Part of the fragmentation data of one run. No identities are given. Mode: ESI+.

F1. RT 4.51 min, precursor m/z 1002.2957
mz,intensity
197.1298,100
169.1319,75
1002.2971,74
183.1494,55
325.1845,44
396.2212,38
999.0508,38
509.3043,33
603.8452,30
205.1187,29

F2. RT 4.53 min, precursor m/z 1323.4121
mz,intensity
1323.4218,100
197.1283,44
325.1869,39
608.3744,29
495.2914,28
862.4800,19
721.4597,18
396.2270,16
169.1320,16
834.5387,16

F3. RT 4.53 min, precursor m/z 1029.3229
mz,intensity
862.4800,100
280.1641,82
426.2351,79
448.2307,68
169.1343,63
813.4814,62
700.4052,60
729.4026,53
183.1478,51
926.5771,50

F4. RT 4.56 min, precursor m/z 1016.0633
mz,intensity
325.1863,100
396.2231,83
169.1323,77
197.1282,52
143.1173,46
973.5365,41
205.1179,41
862.4777,41
509.3079,40
572.3301,39

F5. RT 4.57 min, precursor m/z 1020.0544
mz,intensity
325.1861,100
169.1332,92
396.2234,88
143.1171,66
197.1273,64
977.5250,60
183.1491,60
977.2751,58
509.3076,49
211.1433,42

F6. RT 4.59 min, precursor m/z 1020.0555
mz,intensity
169.1320,100
325.1855,66
197.1291,52
396.2215,49
183.1488,44
509.3069,37
143.1171,31
252.1105,27
110.0698,26
862.4808,25

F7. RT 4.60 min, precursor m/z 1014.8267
mz,intensity
325.1862,100
396.2263,92
169.1333,91
205.1177,74
197.1279,67
280.1646,63
509.3099,60
572.8301,57
183.1478,54
622.3942,50

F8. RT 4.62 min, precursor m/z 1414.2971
mz,intensity
310.2104,100
213.1595,69
183.1482,65
423.2989,60
211.1418,41
552.3150,36
354.1822,26
395.2993,25
1361.2797,24
1361.5724,22

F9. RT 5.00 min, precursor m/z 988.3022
mz,intensity
226.1167,100
183.1471,33
226.1538,33
323.1731,29
211.1445,28
354.1741,27
198.1252,24
197.1244,22
268.1630,21
227.1242,21

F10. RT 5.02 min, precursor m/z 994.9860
mz,intensity
226.1178,100
211.1448,55
183.1484,38
323.1719,37
198.1248,30
436.2572,29
354.1741,24
324.2270,21
115.0872,20
340.1645,19

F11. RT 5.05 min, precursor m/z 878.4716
mz,intensity
226.1187,100
183.1495,55
211.1445,43
323.1674,29
110.0704,23
862.4764,20
169.1315,19
354.1726,18
86.0970,18
268.1667,17

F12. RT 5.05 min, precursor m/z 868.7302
mz,intensity
226.1195,100
183.1483,61
211.1437,25
624.3621,23
226.1571,21
198.1254,20
323.1880,17
227.1006,15
169.0942,14
136.0746,14

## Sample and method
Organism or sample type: Homo sapiens
Acquired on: maXis
Sample: method: positive ESI, C18 RP-UPLC, maXis Impact, 10 uL injection; clinical group: healthy; extract: methanol-water (4:1); material: breast milk
MassIVE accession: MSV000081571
